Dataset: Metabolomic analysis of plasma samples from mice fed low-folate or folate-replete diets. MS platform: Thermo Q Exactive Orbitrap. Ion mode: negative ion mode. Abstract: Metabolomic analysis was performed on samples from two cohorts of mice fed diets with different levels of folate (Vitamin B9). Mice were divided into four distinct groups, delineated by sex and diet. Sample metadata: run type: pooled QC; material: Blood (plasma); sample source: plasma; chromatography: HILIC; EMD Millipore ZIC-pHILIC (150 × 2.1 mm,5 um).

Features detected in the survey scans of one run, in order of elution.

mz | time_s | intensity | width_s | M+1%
290.038 | 428 | 1.4e5 | 17 | -
429.138 | 428 | 4.0e4 | 13 | -
275.936 | 428 | 3.5e4 | 24 | -
450.982 | 428 | 3.5e4 | 11 | -
75.009 | 429 | 2.5e5 | 14 | -
206.047 | 429 | 1.5e5 | 69 | -
233.078 | 429 | 1.1e5 | 13 | -
143.047 | 429 | 1.0e5 | 14 | -
633.179 | 429 | 8.7e4 | 130 | -
116.067 | 429 | 7.8e4 | 6 | -
157.026 | 429 | 7.4e4 | 12 | -
158.046 | 429 | 6.6e4 | 15 | -
188.940 | 429 | 6.0e4 | 58 | -
320.896 | 429 | 5.5e4 | 27 | -
299.137 | 429 | 4.2e4 | 14 | -
759.858 | 429 | 4.2e4 | 11 | -
134.865 | 430 | 4.4e5 | 86 | -
255.172 | 430 | 2.3e5 | 12 | 13
198.866 | 430 | 8.2e4 | 112 | -
113.036 | 430 | 8.1e4 | 14 | -
116.038 | 430 | 4.7e4 | 14 | -
253.036 | 430 | 4.6e4 | 12 | -
242.104 | 430 | 4.4e4 | 96 | -
262.029 | 430 | 4.3e4 | 15 | -
138.860 | 430 | 3.8e4 | 85 | -
136.863 | 431 | 2.2e5 | 87 | -
127.077 | 431 | 1.3e5 | 21 | -
238.128 | 431 | 7.8e4 | 91 | -
197.082 | 431 | 6.8e4 | 20 | -
327.161 | 431 | 5.2e4 | 15 | -
194.069 | 431 | 4.7e4 | 15 | -
180.034 | 431 | 4.5e4 | 17 | -
355.099 | 431 | 3.6e4 | 37 | -
217.109 | 433 | 3.6e5 | 17 | 16
221.801 | 433 | 1.7e5 | 110 | -
868.983 | 433 | 1.4e5 | 12 | -
868.550 | 433 | 1.3e5 | 43 | -
225.796 | 433 | 1.3e5 | 110 | -
869.126 | 433 | 1.2e5 | 27 | -
117.069 | 433 | 6.7e4 | 12 | -
868.266 | 433 | 5.8e4 | 15 | -
241.120 | 433 | 4.9e4 | 18 | -
235.122 | 433 | 3.9e4 | 33 | -
269.104 | 433 | 3.7e4 | 117 | -
196.867 | 434 | 3.1e5 | 159 | -
171.067 | 434 | 2.6e5 | 19 | 12
255.133 | 434 | 1.3e5 | 14 | -
868.410 | 434 | 1.0e5 | 39 | 58
869.269 | 434 | 9.1e4 | 19 | -
168.078 | 434 | 8.0e4 | 17 | -
254.016 | 434 | 5.5e4 | 33 | -
254.104 | 434 | 5.2e4 | 26 | -
377.143 | 434 | 4.2e4 | 62 | -
315.073 | 434 | 3.9e4 | 27 | -
156.955 | 434 | 3.6e4 | 39 | -
140.978 | 434 | 3.6e4 | 40 | -
868.697 | 435 | 1.8e5 | 37 | -
248.925 | 435 | 1.4e5 | 17 | -
364.982 | 435 | 1.4e5 | 12 | -
250.923 | 435 | 1.1e5 | 17 | -
152.024 | 435 | 9.3e4 | 12 | -
330.998 | 435 | 6.2e4 | 14 | -
121.082 | 435 | 6.2e4 | 14 | -
134.973 | 435 | 5.9e4 | 38 | -
171.042 | 435 | 3.7e4 | 20 | -
219.172 | 435 | 3.6e4 | 38 | -
194.869 | 436 | 3.4e5 | 161 | -
294.994 | 436 | 1.1e5 | 18 | -
253.020 | 436 | 8.5e4 | 14 | -
358.881 | 436 | 6.9e4 | 48 | -
390.982 | 436 | 6.1e4 | 13 | -
366.981 | 436 | 5.4e4 | 12 | -
190.073 | 436 | 4.4e4 | 14 | -
344.147 | 436 | 4.2e4 | 17 | -
153.093 | 436 | 4.0e4 | 64 | -
94.984 | 436 | 3.5e4 | 13 | -
149.046 | 437 | 4.3e5 | 15 | -
223.799 | 437 | 2.4e5 | 110 | -
372.972 | 437 | 1.4e5 | 15 | -
239.959 | 437 | 8.2e4 | 17 | -
152.987 | 437 | 5.6e4 | 12 | -
228.932 | 437 | 4.0e4 | 51 | -
226.109 | 437 | 3.5e4 | 96 | -
868.840 | 439 | 1.7e5 | 37 | -
281.114 | 439 | 9.0e4 | 28 | -
179.022 | 439 | 4.6e4 | 14 | -
470.010 | 439 | 3.7e4 | 60 | -
250.073 | 440 | 2.2e5 | 17 | -
304.067 | 440 | 8.5e4 | 14 | -
162.961 | 440 | 8.1e4 | 62 | -
122.968 | 440 | 7.4e4 | 45 | -
125.036 | 440 | 5.8e4 | 112 | -
204.914 | 440 | 4.7e4 | 40 | -
312.012 | 440 | 4.3e4 | 51 | -
298.914 | 441 | 1.0e5 | 43 | -
165.077 | 441 | 8.7e4 | 13 | -
253.118 | 441 | 5.8e4 | 5 | -
319.068 | 442 | 1.5e5 | 15 | -
140.072 | 442 | 1.3e5 | 134 | -
181.037 | 442 | 1.2e5 | 13 | -
185.869 | 442 | 4.6e4 | 105 | -
71.014 | 442 | 3.5e4 | 24 | -
280.904 | 443 | 6.4e4 | 46 | -
310.130 | 444 | 8.1e4 | 74 | -
174.978 | 444 | 5.7e4 | 12 | -
243.088 | 444 | 5.6e4 | 92 | -
290.030 | 444 | 3.8e4 | 51 | -
404.939 | 446 | 1.4e5 | 13 | 21
247.119 | 446 | 6.7e4 | 20 | -
125.097 | 446 | 3.6e4 | 26 | -
326.962 | 447 | 2.2e5 | 12 | -
300.040 | 447 | 1.8e5 | 64 | -
175.073 | 447 | 1.1e5 | 13 | -
298.094 | 447 | 1.0e5 | 14 | -
366.081 | 447 | 9.2e4 | 18 | -
345.024 | 447 | 7.6e4 | 11 | -
364.085 | 447 | 4.4e4 | 12 | -
729.202 | 447 | 4.1e4 | 28 | -
850.738 | 447 | 3.6e4 | 15 | 161
251.102 | 448 | 1.8e5 | 11 | -
132.067 | 448 | 9.5e4 | 11 | -
325.145 | 448 | 6.6e4 | 12 | -
261.135 | 448 | 5.5e4 | 23 | -
260.013 | 448 | 4.9e4 | 12 | -
276.109 | 448 | 4.0e4 | 11 | -
154.049 | 448 | 3.6e4 | 13 | -
288.022 | 449 | 1.9e5 | 11 | -
257.116 | 449 | 6.7e4 | 11 | -
215.104 | 449 | 5.4e4 | 21 | -
156.067 | 449 | 4.4e4 | 79 | -
294.036 | 449 | 4.0e4 | 9 | -
292.892 | 450 | 1.3e5 | 56 | -
850.906 | 450 | 5.0e4 | 21 | -
411.091 | 450 | 4.5e4 | 36 | -
300.073 | 450 | 4.5e4 | 13 | -
710.155 | 450 | 3.6e4 | 42 | -
227.093 | 452 | 5.8e4 | 141 | -
119.067 | 452 | 5.0e4 | 11 | -
361.151 | 452 | 3.5e4 | 17 | -
869.819 | 453 | 1.3e5 | 18 | -
239.093 | 453 | 3.8e4 | 58 | -
249.008 | 454 | 1.5e5 | 15 | -
402.135 | 454 | 1.4e5 | 20 | 19
966.133 | 454 | 5.2e4 | 24 | -
317.113 | 454 | 5.2e4 | 6 | -
215.141 | 454 | 3.9e4 | 12 | -
311.115 | 454 | 3.8e4 | 66 | -
308.082 | 455 | 7.1e4 | 18 | -
376.072 | 456 | 1.8e5 | 15 | 18
386.183 | 458 | 5.5e4 | 43 | -
328.156 | 458 | 3.5e4 | 49 | -
151.062 | 459 | 2.1e5 | 13 | -
242.042 | 459 | 2.1e5 | 20 | 16
966.355 | 459 | 1.7e5 | 11 | 99
869.720 | 459 | 1.7e5 | 11 | -
180.059 | 459 | 1.1e5 | 13 | -
333.013 | 459 | 8.0e4 | 12 | -
427.088 | 459 | 5.4e4 | 15 | -
870.220 | 459 | 4.1e4 | 7 | -
180.056 | 459 | 3.8e4 | 11 | -
966.801 | 460 | 1.9e5 | 24 | -
594.212 | 460 | 1.0e5 | 12 | -
180.075 | 460 | 9.9e4 | 14 | -
271.094 | 460 | 8.3e4 | 19 | -
269.000 | 460 | 5.9e4 | 14 | -
870.321 | 460 | 5.8e4 | 9 | -
261.150 | 460 | 4.7e4 | 77 | -
349.151 | 460 | 4.4e4 | 18 | -
406.903 | 460 | 4.0e4 | 30 | -
440.874 | 460 | 3.9e4 | 34 | -
269.115 | 461 | 2.5e5 | 17 | 17
119.050 | 461 | 1.2e5 | 14 | -
362.019 | 461 | 6.3e4 | 13 | -
342.168 | 461 | 5.7e4 | 22 | -
392.147 | 461 | 5.2e4 | 9 | -
888.572 | 461 | 3.9e4 | 63 | -
361.142 | 461 | 3.5e4 | 7 | -
228.050 | 461 | 3.5e4 | 20 | -
232.925 | 462 | 4.5e5 | 78 | -
885.557 | 462 | 4.2e5 | 74 | -
189.091 | 462 | 2.8e5 | 13 | -
163.041 | 462 | 2.6e5 | 14 | -
966.467 | 462 | 2.4e5 | 20 | -
399.098 | 462 | 2.2e5 | 12 | 23
966.578 | 462 | 2.1e5 | 30 | -
401.183 | 462 | 1.8e5 | 14 | -
403.178 | 462 | 1.4e5 | 11 | -
432.010 | 462 | 1.4e5 | 14 | 26
966.912 | 462 | 1.3e5 | 31 | -
218.023 | 462 | 1.3e5 | 18 | -
409.125 | 462 | 1.0e5 | 12 | -
795.242 | 462 | 1.0e5 | 13 | 49
414.000 | 462 | 1.0e5 | 14 | -
310.903 | 462 | 9.0e4 | 53 | -
586.181 | 462 | 7.9e4 | 11 | -
604.239 | 462 | 7.8e4 | 11 | -
596.208 | 462 | 6.8e4 | 9 | -
421.080 | 462 | 6.5e4 | 15 | -
342.044 | 462 | 6.3e4 | 13 | -
850.739 | 462 | 5.7e4 | 13 | -
337.899 | 462 | 5.6e4 | 21 | -
159.030 | 462 | 5.3e4 | 21 | -
234.922 | 462 | 5.3e4 | 39 | -
363.057 | 462 | 5.2e4 | 14 | -
442.038 | 462 | 4.8e4 | 15 | -
258.015 | 462 | 4.4e4 | 23 | -
306.077 | 462 | 4.1e4 | 60 | -
850.906 | 462 | 4.0e4 | 14 | -
461.978 | 462 | 4.0e4 | 15 | -
384.001 | 462 | 3.5e4 | 15 | -
168.078 | 463 | 3.8e5 | 13 | 7
405.105 | 463 | 2.0e5 | 14 | 21
217.120 | 463 | 1.8e5 | 12 | -
142.999 | 463 | 1.6e5 | 26 | -
869.919 | 463 | 1.5e5 | 11 | -
870.020 | 463 | 1.0e5 | 14 | -
302.137 | 463 | 9.8e4 | 15 | -
302.056 | 463 | 6.8e4 | 14 | -
233.925 | 463 | 6.5e4 | 34 | -
369.111 | 463 | 6.5e4 | 21 | -
172.071 | 463 | 6.3e4 | 13 | -
227.104 | 463 | 5.6e4 | 43 | -
285.975 | 463 | 4.9e4 | 11 | -
336.022 | 463 | 4.6e4 | 13 | -
293.892 | 463 | 4.3e4 | 39 | -
861.556 | 463 | 3.7e4 | 51 | -
286.971 | 465 | 2.0e5 | 12 | -
208.994 | 465 | 1.8e5 | 12 | -
180.061 | 465 | 1.6e5 | 11 | -
415.133 | 465 | 1.1e5 | 13 | -
181.064 | 465 | 6.9e4 | 11 | -
229.072 | 465 | 6.0e4 | 101 | -
341.162 | 465 | 4.8e4 | 11 | -
401.158 | 465 | 4.6e4 | 18 | -
372.095 | 465 | 3.8e4 | 15 | -
212.076 | 466 | 2.6e5 | 19 | 19
119.035 | 466 | 1.8e5 | 17 | -
155.002 | 466 | 7.3e4 | 13 | -
304.982 | 466 | 7.0e4 | 13 | -
870.221 | 466 | 6.9e4 | 4 | -
252.069 | 466 | 6.4e4 | 20 | -
967.134 | 466 | 6.4e4 | 13 | -
207.997 | 466 | 5.0e4 | 12 | -
360.124 | 467 | 1.9e5 | 28 | 18
870.120 | 467 | 8.2e4 | 17 | -
413.137 | 467 | 5.3e4 | 21 | -
212.024 | 468 | 4.3e5 | 13 | -
966.244 | 468 | 1.2e5 | 28 | -
342.136 | 468 | 4.2e4 | 84 | -
308.014 | 469 | 6.8e4 | 22 | -
141.067 | 469 | 4.7e4 | 25 | -
324.073 | 471 | 1.7e5 | 18 | 18
215.093 | 471 | 1.2e5 | 34 | -
88.041 | 472 | 5.9e4 | 25 | -
341.173 | 473 | 1.2e5 | 11 | -
289.105 | 473 | 9.6e4 | 24 | -
869.619 | 473 | 8.6e4 | 26 | -
363.155 | 473 | 3.8e4 | 10 | -
246.099 | 474 | 1.1e5 | 11 | -
869.519 | 474 | 5.8e4 | 20 | -
193.072 | 474 | 5.4e4 | 15 | -
351.200 | 474 | 4.0e4 | 11 | -
304.081 | 474 | 3.7e4 | 11 | -
159.078 | 475 | 1.2e5 | 13 | -
216.088 | 475 | 1.1e5 | 12 | -
141.017 | 476 | 5.7e4 | 12 | -
327.160 | 476 | 4.6e4 | 12 | -
160.098 | 476 | 4.5e4 | 10 | -
101.025 | 478 | 4.0e5 | 13 | 5
222.099 | 478 | 2.3e5 | 11 | 8
146.083 | 478 | 6.7e4 | 27 | -
290.069 | 478 | 5.7e4 | 12 | -
158.119 | 478 | 5.4e4 | 13 | -
246.982 | 478 | 3.7e4 | 12 | -
225.039 | 478 | 3.6e4 | 7 | -
216.100 | 479 | 1.6e5 | 17 | -
225.089 | 481 | 4.7e4 | 17 | -
132.067 | 481 | 3.8e4 | 18 | -
219.172 | 481 | 3.6e4 | 32 | -
259.076 | 481 | 3.6e4 | 11 | -
313.069 | 482 | 1.6e5 | 14 | 13
343.116 | 482 | 8.7e4 | 11 | -
229.049 | 482 | 6.0e4 | 12 | -
283.069 | 482 | 5.3e4 | 17 | -
83.014 | 482 | 4.0e4 | 27 | -
242.115 | 484 | 1.9e5 | 17 | 13
299.069 | 484 | 5.0e4 | 12 | -
966.133 | 484 | 3.9e4 | 10 | -
367.106 | 485 | 4.6e5 | 11 | 14
366.110 | 485 | 1.2e5 | 11 | -
148.992 | 485 | 5.1e4 | 14 | -
184.062 | 485 | 5.0e4 | 119 | -
217.030 | 485 | 4.8e4 | 13 | -
283.030 | 486 | 3.2e5 | 15 | -
360.012 | 486 | 1.7e5 | 14 | -
251.078 | 486 | 1.6e5 | 11 | -
438.986 | 486 | 1.1e5 | 15 | 18
282.034 | 486 | 8.6e4 | 13 | -
215.057 | 486 | 7.9e4 | 90 | -
188.940 | 486 | 5.6e4 | 34 | -
306.102 | 486 | 3.9e4 | 12 | -
215.033 | 487 | 1.5e5 | 14 | -
301.105 | 487 | 1.4e5 | 12 | 16
137.987 | 487 | 7.0e4 | 17 | -
347.060 | 487 | 6.2e4 | 12 | -
358.881 | 487 | 6.2e4 | 25 | -
177.077 | 487 | 5.6e4 | 13 | -
190.036 | 487 | 3.5e4 | 60 | -
132.031 | 488 | 3.4e5 | 14 | -
276.055 | 488 | 9.0e4 | 11 | -
201.125 | 488 | 6.3e4 | 12 | -
322.084 | 488 | 5.5e4 | 12 | -
239.104 | 488 | 4.3e4 | 20 | -
353.158 | 488 | 4.1e4 | 10 | -
153.017 | 488 | 4.1e4 | 14 | -
383.115 | 488 | 3.5e4 | 7 | -
203.093 | 490 | 1.8e5 | 11 | -
342.121 | 490 | 1.1e5 | 11 | -
114.020 | 490 | 5.8e4 | 23 | -
140.979 | 490 | 3.9e4 | 37 | -
195.076 | 491 | 9.9e4 | 12 | -
220.083 | 491 | 8.2e4 | 10 | -
134.973 | 491 | 5.2e4 | 32 | -
204.914 | 491 | 4.2e4 | 20 | -
116.960 | 491 | 4.1e4 | 36 | -
175.062 | 492 | 2.2e5 | 12 | -
344.103 | 492 | 6.9e4 | 11 | -
204.031 | 492 | 5.5e4 | 21 | -
144.031 | 492 | 3.6e4 | 18 | -
236.078 | 492 | 3.5e4 | 8 | -
338.005 | 493 | 2.0e5 | 8 | -
102.056 | 493 | 2.0e5 | 15 | -
165.093 | 493 | 9.1e4 | 156 | -
194.940 | 493 | 8.1e4 | 24 | -
394.960 | 493 | 4.2e4 | 12 | -
171.078 | 493 | 4.0e4 | 15 | -
111.020 | 494 | 1.5e5 | 14 | -
162.961 | 494 | 8.6e4 | 33 | -
228.932 | 494 | 7.0e4 | 15 | -
386.974 | 494 | 6.2e4 | 9 | -
90.972 | 494 | 5.6e4 | 101 | -
341.148 | 494 | 4.7e4 | 14 | -
166.035 | 494 | 3.6e4 | 8 | -
287.053 | 496 | 3.6e5 | 11 | 14
186.021 | 496 | 7.4e4 | 8 | -
312.012 | 496 | 3.9e4 | 27 | -
320.896 | 496 | 3.8e4 | 34 | -
202.073 | 496 | 3.5e4 | 13 | -
329.125 | 497 | 6.3e4 | 72 | -
396.972 | 497 | 4.7e4 | 7 | -
264.920 | 497 | 3.9e4 | 9 | -
214.073 | 498 | 5.4e4 | 7 | -
255.954 | 498 | 5.0e4 | 7 | -
354.050 | 498 | 4.2e4 | 5 | -
186.115 | 498 | 3.7e4 | 137 | -
359.099 | 499 | 6.5e4 | 11 | -
413.144 | 499 | 5.2e4 | 8 | -
287.125 | 499 | 5.1e4 | 15 | -
231.088 | 499 | 4.2e4 | 53 | -
79.957 | 499 | 4.0e4 | 32 | -
400.092 | 499 | 3.8e4 | 8 | -
100.041 | 499 | 3.7e4 | 49 | -
167.010 | 499 | 3.5e4 | 11 | -
166.014 | 500 | 3.6e5 | 9 | -
173.082 | 500 | 3.5e5 | 9 | -
195.051 | 500 | 2.9e5 | 12 | -
182.032 | 500 | 2.1e5 | 8 | -
888.322 | 500 | 9.4e4 | 7 | -
888.223 | 500 | 7.7e4 | 15 | -
152.996 | 500 | 7.4e4 | 12 | -
359.049 | 500 | 7.4e4 | 11 | -
379.014 | 500 | 5.7e4 | 6 | -
251.781 | 500 | 5.7e4 | 6 | -
165.006 | 500 | 5.5e4 | 11 | -
204.977 | 500 | 4.8e4 | 7 | -
379.031 | 500 | 4.5e4 | 6 | -
514.191 | 500 | 4.4e4 | 8 | -
201.052 | 500 | 3.8e4 | 8 | -
448.932 | 500 | 3.7e4 | 6 | -
356.066 | 500 | 3.5e4 | 12 | -
357.032 | 501 | 4.6e5 | 7 | 11
168.019 | 501 | 4.3e5 | 12 | 7
78.919 | 501 | 2.3e5 | 4 | -
807.202 | 501 | 1.4e5 | 6 | -
338.052 | 501 | 1.3e5 | 14 | -
124.015 | 501 | 1.2e5 | 13 | -
249.782 | 501 | 9.4e4 | 6 | -
264.161 | 501 | 8.3e4 | 177 | -
133.015 | 501 | 6.5e4 | 19 | -
233.104 | 501 | 5.9e4 | 11 | -
139.026 | 501 | 5.3e4 | 7 | -
183.016 | 501 | 3.6e4 | 9 | -
167.852 | 503 | 3.8e5 | 8 | -
211.002 | 503 | 2.0e5 | 9 | -
347.048 | 503 | 1.9e5 | 8 | -
171.848 | 503 | 1.7e5 | 8 | -
807.110 | 503 | 1.4e5 | 11 | -
888.024 | 503 | 1.2e5 | 11 | -
378.110 | 503 | 9.5e4 | 9 | -
258.783 | 503 | 6.7e4 | 7 | -
